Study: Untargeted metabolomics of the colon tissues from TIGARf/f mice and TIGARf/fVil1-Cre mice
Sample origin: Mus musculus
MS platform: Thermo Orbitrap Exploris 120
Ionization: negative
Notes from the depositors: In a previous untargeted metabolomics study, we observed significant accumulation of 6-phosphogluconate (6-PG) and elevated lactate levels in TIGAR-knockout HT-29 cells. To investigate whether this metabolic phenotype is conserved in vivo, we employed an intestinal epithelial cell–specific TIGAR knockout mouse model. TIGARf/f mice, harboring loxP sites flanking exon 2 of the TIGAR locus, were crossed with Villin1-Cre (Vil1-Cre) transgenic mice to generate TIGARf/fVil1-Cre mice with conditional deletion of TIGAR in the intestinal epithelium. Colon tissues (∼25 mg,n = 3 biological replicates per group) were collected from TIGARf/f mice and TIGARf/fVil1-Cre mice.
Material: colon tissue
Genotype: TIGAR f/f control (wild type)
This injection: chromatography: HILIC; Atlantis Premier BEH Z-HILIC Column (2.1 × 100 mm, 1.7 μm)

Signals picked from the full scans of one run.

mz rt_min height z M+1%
137.759 4.23 3.3e5 - -
567.026 4.24 2.5e6 - -
649.029 4.24 2.0e6 1 26
403.020 4.24 1.6e6 - -
574.993 4.24 1.4e6 - -
321.017 4.24 7.8e5 - -
534.002 4.24 7.7e5 - -
145.965 4.24 2.9e6 - -
787.998 4.24 5.8e5 - -
249.053 4.25 1.3e6 - -
780.010 4.25 8.3e5 - -
119.017 4.25 4.7e5 - -
241.010 4.25 3.4e5 - -
698.008 4.25 6.7e5 - -
633.001 4.25 5.0e5 - -
356.025 4.25 3.3e5 - -
546.253 4.25 5.1e5 - -
814.019 4.25 4.3e5 - -
181.029 4.26 3.3e6 1 6
509.022 4.26 8.0e5 - -
492.990 4.26 6.6e5 - -
174.041 4.26 5.4e5 - -
71.014 4.26 4.0e5 - -
472.003 4.26 3.8e5 - -
606.915 4.26 3.7e5 - -
241.093 4.27 2.7e6 1 13
977.021 4.27 6.1e5 - -
551.004 4.27 4.5e5 - -
99.006 4.27 4.4e5 - -
526.988 4.27 3.4e5 - -
143.991 4.27 1.4e6 - -
345.015 4.27 7.0e5 - -
554.007 4.27 4.1e5 - -
486.006 4.28 3.9e5 - -
896.021 4.28 4.1e5 - -
423.111 4.29 3.5e5 - -
341.108 4.30 1.2e6 - -
387.043 4.30 4.7e5 - -
836.976 4.30 4.5e5 - -
307.998 4.30 4.5e5 - -
118.051 4.30 2.8e6 - -
672.971 4.30 4.5e5 - -
1000.982 4.30 3.4e5 - -
112.052 4.30 2.6e6 1 8
290.088 4.31 4.3e5 1 21
365.135 4.32 7.5e5 1 26
754.973 4.32 4.9e5 1 31
390.000 4.32 4.8e5 - -
918.979 4.32 3.6e5 1 24
168.989 4.32 1.0e6 - -
89.024 4.33 2.6e6 - -
143.991 4.33 1.5e6 - -
200.054 4.33 1.7e6 - -
246.042 4.33 4.4e5 - -
164.039 4.33 4.2e5 - -
130.087 4.33 3.7e5 - -
201.026 4.34 6.0e5 - -
116.047 4.34 3.4e5 - -
143.991 4.35 1.5e6 1 4
175.072 4.35 5.7e5 - -
285.107 4.35 4.8e5 1 16
257.075 4.35 4.1e5 - -
233.114 4.35 4.0e5 - -
198.050 4.35 3.5e5 - -
119.017 4.35 7.8e5 - -
164.039 4.35 5.1e5 - -
146.966 4.36 7.4e5 - -
244.080 4.36 4.1e5 1 15
157.062 4.36 4.1e5 - -
89.024 4.36 2.8e6 - -
74.025 4.36 9.0e5 - -
203.104 4.37 1.7e6 1 9
175.025 4.37 1.5e6 - -
83.025 4.37 1.1e6 - -
124.007 4.38 1.9e6 - -
221.031 4.38 9.9e5 1 6
247.055 4.38 4.7e5 - -
146.966 4.38 1.3e6 - -
71.014 4.38 6.9e5 - -
75.009 4.38 5.4e5 - -
85.029 4.38 4.0e5 - -
85.004 4.38 3.8e5 - -
118.051 4.39 2.1e6 - -
129.019 4.39 1.8e6 - -
162.077 4.39 1.5e6 1 8
115.004 4.39 1.3e6 - -
119.976 4.39 8.2e5 - -
101.024 4.39 7.8e5 - -
217.003 4.39 3.6e5 - -
174.041 4.39 1.0e6 - -
119.017 4.39 9.5e5 1 5
87.009 4.39 7.3e5 - -
89.024 4.39 3.3e6 - -
124.007 4.39 1.9e6 - -
203.029 4.39 1.2e6 - -
114.056 4.39 4.6e5 - -
134.047 4.39 3.9e5 - -
103.004 4.40 8.5e5 - -
147.030 4.40 8.1e5 - -
177.040 4.40 7.4e5 - -
